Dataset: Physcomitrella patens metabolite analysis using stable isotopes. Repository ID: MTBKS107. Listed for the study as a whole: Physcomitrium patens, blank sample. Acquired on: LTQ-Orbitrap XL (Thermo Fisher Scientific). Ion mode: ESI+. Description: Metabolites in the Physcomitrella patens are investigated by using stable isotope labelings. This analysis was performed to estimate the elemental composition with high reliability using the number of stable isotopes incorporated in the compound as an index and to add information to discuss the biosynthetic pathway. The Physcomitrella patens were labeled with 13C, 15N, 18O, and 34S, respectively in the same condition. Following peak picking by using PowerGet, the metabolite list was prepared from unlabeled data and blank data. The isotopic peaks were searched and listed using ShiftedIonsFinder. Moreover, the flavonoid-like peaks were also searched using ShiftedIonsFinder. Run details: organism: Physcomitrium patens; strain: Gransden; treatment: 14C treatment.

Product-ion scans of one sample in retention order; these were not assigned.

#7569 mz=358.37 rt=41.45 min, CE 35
106.13|4
314.52|6
340.44|100
341.35|4
358.44|5

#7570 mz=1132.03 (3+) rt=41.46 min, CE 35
756.26|46
757.23|42
799.85|82
800.85|100
801.77|61
828.31|36
829.25|54
991.98|40
992.82|39
1027.81|50
1084.86|48
1742.76|36
1798.43|35
1799.61|36

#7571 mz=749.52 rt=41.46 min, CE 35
569.41|7
586.34|8
587.51|83
597.58|7
603.07|6
608.53|8
659.49|7
671.46|7
677.41|6
695.48|15
705.17|6
713.30|29
730.65|39
731.38|100

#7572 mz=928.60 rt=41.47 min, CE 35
335.55|2
437.68|1
477.62|2
495.32|3
569.35|16
569.97|2
587.37|100
639.59|2
672.59|1
731.39|11
766.74|2
874.11|3
909.75|5
910.57|3

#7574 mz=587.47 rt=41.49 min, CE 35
309.38|5
449.30|5
475.44|8
477.42|14
489.48|13
495.41|29
496.39|9
503.35|10
513.45|19
517.43|5
551.29|6
568.78|19
569.46|100
570.46|32

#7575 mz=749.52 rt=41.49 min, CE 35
405.25|7
585.37|8
586.73|25
587.62|93
651.76|6
671.26|16
677.37|9
695.50|18
712.87|7
713.54|55
722.43|9
730.47|33
731.34|100
732.35|10

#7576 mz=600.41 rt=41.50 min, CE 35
221.20|73
222.14|100
223.16|50
392.37|32
393.37|51
394.44|19
421.31|20
429.30|17
508.33|18
509.32|57
510.30|43
566.40|15
583.39|63
584.38|98

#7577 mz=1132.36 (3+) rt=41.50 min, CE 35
756.56|48
799.86|79
800.84|100
801.83|67
802.83|35
828.41|48
829.52|67
830.64|36
991.79|34
992.84|65
1085.37|34
1086.17|32
1798.62|37
1800.57|34

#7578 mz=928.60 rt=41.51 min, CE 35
335.38|4
381.40|2
475.59|2
491.22|2
569.46|21
587.50|100
731.32|7
749.16|3
764.52|4
765.56|3
845.89|2
892.42|4
909.65|5
910.42|7

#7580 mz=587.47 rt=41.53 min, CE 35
337.41|6
475.38|10
476.63|5
477.43|10
489.38|10
495.41|29
496.47|7
503.43|9
513.40|13
517.33|5
531.56|5
551.43|5
569.36|100
570.57|29

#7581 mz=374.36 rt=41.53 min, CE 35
118.15|1
122.07|4
294.37|1
312.38|2
326.38|100
327.32|1
338.36|5
356.36|44

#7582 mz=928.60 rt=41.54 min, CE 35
335.24|2
463.04|2
495.16|3
569.49|26
587.41|100
646.32|3
691.28|2
713.52|2
731.46|3
747.89|4
748.85|2
891.78|2
893.56|2
910.54|5

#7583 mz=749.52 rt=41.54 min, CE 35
307.40|5
585.60|4
586.82|27
587.49|65
589.34|4
607.24|8
653.61|4
671.21|7
695.38|19
712.45|4
713.41|22
717.36|3
721.52|3
731.14|100

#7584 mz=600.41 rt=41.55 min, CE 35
221.10|55
222.12|90
223.17|48
392.27|25
393.34|39
394.21|14
421.40|16
428.37|16
508.53|24
509.39|48
510.39|45
566.44|18
583.39|60
584.33|100

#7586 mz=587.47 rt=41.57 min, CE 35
337.27|4
461.41|4
475.56|7
477.45|14
489.48|10
490.44|4
495.41|29
496.42|9
503.36|9
513.45|11
514.46|4
551.45|6
569.37|100
570.48|35

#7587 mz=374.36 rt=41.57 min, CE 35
118.04|1
122.04|6
294.42|2
312.53|3
326.36|100
330.44|1
338.45|5
356.40|48
357.10|1
358.05|1

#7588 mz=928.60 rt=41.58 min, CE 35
335.38|7
337.40|2
393.41|2
477.06|2
495.41|12
505.37|2
569.40|23
587.46|100
654.33|2
731.52|9
739.66|3
748.89|3
766.65|3
910.16|11

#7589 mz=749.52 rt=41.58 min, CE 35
405.36|7
467.49|8
582.60|8
586.66|36
587.54|88
589.40|7
608.32|7
611.77|7
629.24|7
671.46|16
695.26|20
713.36|32
730.63|38
731.47|100

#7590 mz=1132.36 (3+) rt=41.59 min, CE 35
756.20|34
757.36|45
799.36|56
800.26|100
801.17|96
802.06|49
829.00|54
829.90|52
992.74|52
993.71|38
1028.40|51
1084.98|55
1798.65|36
1799.65|49

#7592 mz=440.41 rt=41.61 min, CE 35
283.30|24
284.41|5
300.27|11
301.32|2
340.32|100
341.40|24
384.34|4
422.36|1

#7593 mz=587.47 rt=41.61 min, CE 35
311.40|4
337.28|5
461.39|5
463.34|4
475.51|11
477.42|13
489.42|11
495.44|33
503.41|7
513.46|10
517.53|5
531.39|5
551.53|4
569.39|100

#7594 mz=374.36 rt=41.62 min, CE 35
118.05|1
122.03|5
294.47|2
312.46|3
326.42|100
330.27|1
338.44|6
356.38|50
357.27|1
358.21|1

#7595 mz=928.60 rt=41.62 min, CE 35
335.33|4
353.17|3
495.34|5
503.59|3
569.31|29
586.93|13
587.54|100
658.37|2
731.50|11
785.58|3
800.89|2
812.08|2
830.68|2
910.51|13

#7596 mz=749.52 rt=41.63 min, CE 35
569.47|5
585.71|9
587.35|94
599.47|6
607.27|7
608.42|7
653.45|6
671.14|8
677.38|7
695.58|33
713.40|33
730.50|19
731.40|100
732.69|6

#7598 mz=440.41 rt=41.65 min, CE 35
283.31|22
284.37|4
300.30|9
301.31|1
340.34|100
341.38|20
366.39|1
384.26|5

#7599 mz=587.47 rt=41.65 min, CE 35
337.27|5
397.44|4
461.45|4
463.40|4
475.48|8
477.40|11
489.44|11
495.46|30
503.48|9
513.39|12
517.42|5
531.51|7
551.53|6
569.41|100

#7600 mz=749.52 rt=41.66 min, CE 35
564.43|5
585.36|5
586.83|10
587.49|100
608.42|7
653.44|6
671.40|12
677.67|5
688.92|8
695.06|13
695.66|10
713.53|30
730.60|23
731.37|66

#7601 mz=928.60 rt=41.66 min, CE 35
307.32|4
347.34|3
477.42|3
551.33|3
569.34|23
587.39|100
588.10|4
671.50|2
730.92|5
731.64|4
748.90|3
909.16|3
910.17|4
911.00|4

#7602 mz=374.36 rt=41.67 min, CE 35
118.16|2
122.02|4
245.29|1
294.40|1
312.52|3
314.27|1
315.58|1
326.35|100
330.31|2
338.33|5
339.20|1
356.38|47
357.39|2
358.11|3

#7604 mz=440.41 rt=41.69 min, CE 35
184.17|1
283.30|23
284.42|4
300.26|11
301.37|2
340.37|100
341.37|21
384.25|5
396.17|1

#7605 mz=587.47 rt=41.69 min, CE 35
335.28|4
337.39|5
461.41|4
463.42|4
475.48|10
477.47|13
489.36|11
494.97|4
495.61|25
503.37|10
513.49|12
517.40|5
531.40|6
569.40|100

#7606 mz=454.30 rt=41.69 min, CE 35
313.44|2
314.39|11
315.35|38
395.06|2
438.13|100

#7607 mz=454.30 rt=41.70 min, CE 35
313.38|13
314.35|41
394.10|3
437.06|100

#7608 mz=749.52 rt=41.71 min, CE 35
481.44|4
501.69|4
585.62|4
587.49|100
589.71|6
593.68|4
607.38|5
629.18|4
651.34|4
677.57|5
695.37|15
713.46|18
730.12|8
731.25|65

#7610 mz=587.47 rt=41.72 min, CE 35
335.25|6
337.16|5
475.43|9
477.42|12
489.40|12
495.45|30
496.49|10
503.36|8
513.36|12
514.52|5
517.50|5
531.28|7
569.41|100
570.40|34

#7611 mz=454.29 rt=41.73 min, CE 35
283.39|1
313.28|11
314.39|51
394.25|3
436.53|18
437.22|100

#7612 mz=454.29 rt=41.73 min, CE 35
313.34|1
314.35|11
315.33|42
395.22|3
436.67|1
438.12|100

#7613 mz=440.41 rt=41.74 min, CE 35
184.17|1
283.35|22
300.35|10
340.37|100
384.31|5
396.20|2
397.24|2
422.29|2

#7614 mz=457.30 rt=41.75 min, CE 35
314.48|2
315.37|12
316.34|38
396.25|3
401.29|5
439.14|100

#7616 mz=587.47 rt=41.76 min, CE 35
335.37|5
337.37|5
463.28|4
475.40|8
477.49|11
489.44|13
495.41|33
496.58|9
503.44|9
513.51|11
517.35|5
531.49|6
569.38|100
570.56|32

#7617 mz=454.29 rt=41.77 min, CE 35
283.36|1
313.32|10
314.32|45
394.13|3
437.08|100

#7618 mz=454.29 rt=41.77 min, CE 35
284.31|1
313.42|2
314.41|12
315.33|44
395.14|3
437.52|12
438.15|100

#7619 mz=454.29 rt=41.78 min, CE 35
282.44|1
313.32|50
393.13|4
436.16|100

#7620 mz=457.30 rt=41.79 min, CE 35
314.38|3
315.33|14
316.41|41
396.24|2
401.25|10
438.59|10
439.28|100

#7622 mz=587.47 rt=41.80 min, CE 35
311.37|5
335.19|5
337.29|6
461.47|6
475.42|9
477.52|12
489.33|12
495.38|30
496.46|11
503.44|10
513.42|14
551.54|6
569.41|100
570.47|34

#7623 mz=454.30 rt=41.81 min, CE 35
313.27|10
314.31|43
394.08|2
437.14|100

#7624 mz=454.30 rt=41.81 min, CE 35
313.18|1
314.51|18
315.39|36
395.14|2
436.22|1
437.57|9
438.18|100

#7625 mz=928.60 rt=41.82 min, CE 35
307.23|2
335.30|8
337.24|4
477.61|2
569.43|19
586.93|25
587.57|100
638.29|3
731.06|9
764.60|2
766.37|3
847.00|3
909.30|4
910.31|5

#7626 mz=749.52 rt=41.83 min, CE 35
569.30|4
585.74|3
587.50|100
607.56|3
651.10|5
658.99|4
671.36|9
677.48|3
695.36|19
713.40|18
730.53|14
731.32|79
732.37|4
739.58|5

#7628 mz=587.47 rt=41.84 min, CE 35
335.25|6
337.48|4
475.52|8
477.42|11
489.34|9
490.47|5
495.34|29
496.44|12
503.40|8
513.47|12
514.53|5
517.47|6
569.39|100
570.44|28

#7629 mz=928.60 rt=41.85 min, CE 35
461.27|2
475.52|2
489.35|4
503.71|3
569.44|17
587.40|100
635.06|3
731.36|8
765.52|3
829.09|2
833.00|2
882.41|3
910.42|8
918.42|3

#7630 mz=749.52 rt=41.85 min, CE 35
425.24|5
569.36|7
586.68|5
587.53|100
629.32|5
659.10|7
671.20|5
677.36|9
695.59|18
705.04|6
713.42|25
731.12|97
732.26|5
740.37|6

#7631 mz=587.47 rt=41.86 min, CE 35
476.39|11
477.52|6
478.44|10
489.39|9
490.46|11
495.54|18
496.54|28
503.39|5
504.43|7
513.39|7
514.43|13
532.42|6
569.42|40
570.49|100

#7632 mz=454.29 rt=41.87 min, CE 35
313.45|8
314.33|39
394.23|4
413.73|1
419.31|1
437.15|100
445.79|1

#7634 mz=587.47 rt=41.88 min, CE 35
461.40|5
475.47|9
477.46|10
478.50|6
489.50|10
490.51|5
495.52|26
496.56|8
503.51|6
513.45|13
517.49|5
568.39|5
569.43|100
570.54|33

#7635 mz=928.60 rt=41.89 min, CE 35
335.19|2
337.20|5
389.50|3
395.53|3
569.43|13
587.42|100
713.35|2
731.30|11
765.51|3
801.64|2
828.20|2
846.40|3
872.18|2
909.97|4

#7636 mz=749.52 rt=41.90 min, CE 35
337.30|5
481.22|5
585.61|8
586.73|8
587.42|100
590.57|5
603.70|6
608.45|7
671.21|7
695.39|15
713.28|28
730.62|22
731.38|64
739.68|4

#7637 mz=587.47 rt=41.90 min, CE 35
475.54|7
476.42|8
477.42|8
478.44|11
489.42|9
490.47|12
495.49|15
496.45|30
503.46|7
504.41|8
513.45|7
514.41|12
569.48|50
570.53|100

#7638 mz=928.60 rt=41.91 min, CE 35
337.31|8
496.38|14
569.40|12
570.45|7
587.53|65
588.66|100
671.56|7
731.89|11
749.34|8
767.60|9
883.27|6
893.47|7
910.38|12
911.36|15

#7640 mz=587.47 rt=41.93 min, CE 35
337.28|8
463.28|8
475.47|11
476.65|6
477.45|12
489.34|15
494.86|9
495.51|33
496.42|14
503.35|10
513.38|16
568.83|17
569.48|100
570.47|36

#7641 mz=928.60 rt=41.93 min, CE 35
319.51|2
517.10|2
548.35|2
569.58|16
587.50|100
731.11|11
731.73|2
746.12|2
748.00|4
788.95|4
846.43|3
884.24|2
896.52|2
910.26|3

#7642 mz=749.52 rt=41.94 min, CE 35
586.34|7
587.53|100
599.24|6
605.57|6
607.40|6
608.35|5
629.50|8
653.43|6
671.26|15
695.37|13
706.06|5
713.39|34
730.84|35
731.57|63

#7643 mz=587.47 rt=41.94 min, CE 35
476.45|9
477.33|6
478.37|13
489.41|6
490.39|11
495.69|19
496.50|25
504.50|8
513.61|8
514.52|14
532.51|5
552.51|6
569.41|35
570.41|100

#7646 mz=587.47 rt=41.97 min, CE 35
337.37|5
461.39|5
463.25|5
475.41|12
477.44|12
489.34|13
495.32|34
496.48|14
503.43|10
513.44|15
517.47|5
531.45|6
569.38|100
570.43|33

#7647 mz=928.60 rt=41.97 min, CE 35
489.70|2
569.50|16
587.45|100
707.16|3
731.33|5
748.78|4
765.46|2
766.82|2
775.49|3
846.39|2
867.36|2
904.78|2
909.63|5
910.45|4

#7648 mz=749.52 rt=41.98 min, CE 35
537.02|4
567.49|5
585.43|5
586.34|10
587.50|100
599.42|3
608.35|4
629.40|4
695.38|10
703.52|6
713.46|19
730.71|13
731.39|79
740.09|5

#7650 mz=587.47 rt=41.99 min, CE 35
475.43|5
476.46|8
477.48|6
478.45|8
489.33|9
490.35|9
495.46|19
496.44|30
503.42|6
504.44|5
513.35|7
514.46|12
569.49|45
570.46|100

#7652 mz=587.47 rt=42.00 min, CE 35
337.31|6
463.36|4
475.35|10
477.50|12
489.38|12
494.38|6
495.44|31
496.52|9
503.38|9
513.38|11
531.42|5
568.51|7
569.44|100
570.47|34

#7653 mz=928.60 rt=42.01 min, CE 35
309.27|4
337.41|3
449.43|2
472.76|2
489.21|2
491.39|2
495.23|4
569.31|15
587.43|100
713.05|2
731.17|6
765.49|2
846.30|2
910.38|5

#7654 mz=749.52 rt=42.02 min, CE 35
299.46|5
569.43|4
585.58|9
586.65|19
587.48|100
607.69|5
659.47|4
671.53|17
677.43|8
688.24|4
695.41|27
713.46|19
730.42|20
731.38|83

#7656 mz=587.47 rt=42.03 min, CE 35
475.43|7
476.47|7
477.41|11
478.41|13
489.37|10
490.47|9
494.83|9
495.59|37
496.58|31
503.39|8
513.47|11
514.56|12
569.43|75
570.43|100

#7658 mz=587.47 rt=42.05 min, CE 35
475.37|8
477.42|10
489.38|12
493.41|9
494.41|13
495.40|39
496.44|12
503.44|8
513.47|8
517.43|7
531.47|6
551.44|5
569.37|100
570.45|30

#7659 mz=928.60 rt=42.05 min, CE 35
307.41|3
309.43|2
337.23|5
569.55|13
587.42|100
603.49|2
713.61|2
731.36|5
749.16|2
758.12|3
765.26|2
869.67|2
882.38|4
910.59|2

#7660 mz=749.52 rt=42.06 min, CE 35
337.19|5
569.60|6
586.76|14
587.54|86
599.21|4
601.48|4
607.46|5
608.55|5
671.24|8
677.31|9
695.26|14
713.48|30
730.58|23
731.47|100

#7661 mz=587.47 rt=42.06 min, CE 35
475.47|11
476.48|9
477.42|10
478.42|10
489.44|13
490.41|10
495.47|41
496.48|34
503.51|6
504.44|8
513.51|14
514.44|11
569.42|74
570.43|100

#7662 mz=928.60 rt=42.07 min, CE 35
496.56|6
569.44|14
570.52|19
587.47|82
588.53|100
670.48|5
731.77|5
732.51|7
767.74|6
839.52|5
869.50|17
870.36|9
885.82|8
911.25|32

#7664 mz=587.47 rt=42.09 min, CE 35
333.34|5
397.46|6
475.44|11
477.43|13
489.38|14
493.33|7
494.35|22
495.43|43
496.49|16
503.47|8
513.34|15
568.46|10
569.46|100
570.54|36

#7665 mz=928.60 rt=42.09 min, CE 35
337.33|3
471.39|3
477.36|4
503.58|5
517.19|3
569.43|14
586.76|5
587.41|100
731.37|8
766.67|5
868.48|14
869.48|8
910.28|6
912.71|6

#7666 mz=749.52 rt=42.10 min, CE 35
451.39|4
585.44|4
586.41|5
587.57|100
591.05|4
592.97|3
613.04|5
653.26|5
671.57|4
677.30|6
695.34|10
713.50|32
730.88|24
731.54|44

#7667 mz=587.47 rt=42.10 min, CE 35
475.41|13
477.41|11
478.43|10
489.40|13
490.43|9
494.39|14
495.46|50
496.43|46
503.46|9
504.42|8
513.44|14
514.43|12
569.42|90
570.43|100

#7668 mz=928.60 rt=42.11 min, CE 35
569.50|15
570.18|16
587.39|100
588.42|67
698.26|8
714.55|8
732.43|9
749.40|9
772.16|13
869.55|40
870.52|33
910.70|10
911.59|10
920.16|7

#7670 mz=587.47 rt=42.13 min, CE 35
222.14|10
475.34|12
477.43|9
489.46|9
492.57|10
493.40|30
494.38|61
495.47|75
496.50|20
503.43|8
513.40|11
568.61|18
569.41|100
570.47|34

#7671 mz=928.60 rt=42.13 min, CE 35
336.94|4
569.40|19
587.36|100
713.39|7
714.63|3
731.32|8
829.35|3
867.56|3
868.46|15
869.53|30
883.66|4
884.54|6
909.28|5
910.22|6

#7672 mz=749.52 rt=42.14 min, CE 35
407.28|3
481.35|3
499.57|4
528.58|3
585.27|7
587.44|100
608.34|7
611.67|5
629.33|7
671.57|6
695.45|5
703.64|8
713.45|22
731.20|65

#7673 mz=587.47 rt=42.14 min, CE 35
223.25|9
475.46|11
477.47|7
478.50|10
489.52|8
490.46|9
494.58|30
495.49|73
496.40|71
513.45|10
514.43|11
552.45|9
569.46|65
570.43|100

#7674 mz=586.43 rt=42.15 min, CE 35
221.17|13
222.26|17
223.20|9
378.36|7
387.42|7
426.42|9
427.37|13
428.34|8
479.45|8
492.64|53
493.39|100
494.39|100
567.45|32
568.59|38

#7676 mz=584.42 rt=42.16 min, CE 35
221.26|8
222.13|11
223.19|10
378.49|7
426.36|7
427.38|11
477.50|7
492.40|37
493.41|100
494.37|81
495.44|49
567.53|14
568.31|12
569.45|49

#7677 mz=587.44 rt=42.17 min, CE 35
222.17|8
428.33|7
463.30|6
475.37|8
477.34|10
489.48|9
493.40|26
494.44|77
495.49|79
503.34|8
513.48|10
551.40|6
568.63|17
569.44|100

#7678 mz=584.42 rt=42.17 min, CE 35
221.08|11
222.17|11
366.38|5
377.33|5
378.33|6
379.29|5
426.34|10
427.49|8
479.45|5
491.54|12
492.36|65
493.35|100
566.42|10
567.42|32

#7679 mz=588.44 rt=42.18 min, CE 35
222.21|9
223.18|11
379.34|10
428.43|10
429.41|10
477.39|8
493.72|14
494.42|35
495.45|100
496.40|76
513.36|12
514.50|8
569.39|77
570.42|73

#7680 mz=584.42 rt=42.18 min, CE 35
221.14|14
222.22|6
364.34|4
365.26|4
377.29|5
378.37|4
425.37|5
426.38|10
478.42|6
491.46|41
492.46|100
548.53|4
565.41|8
566.40|32
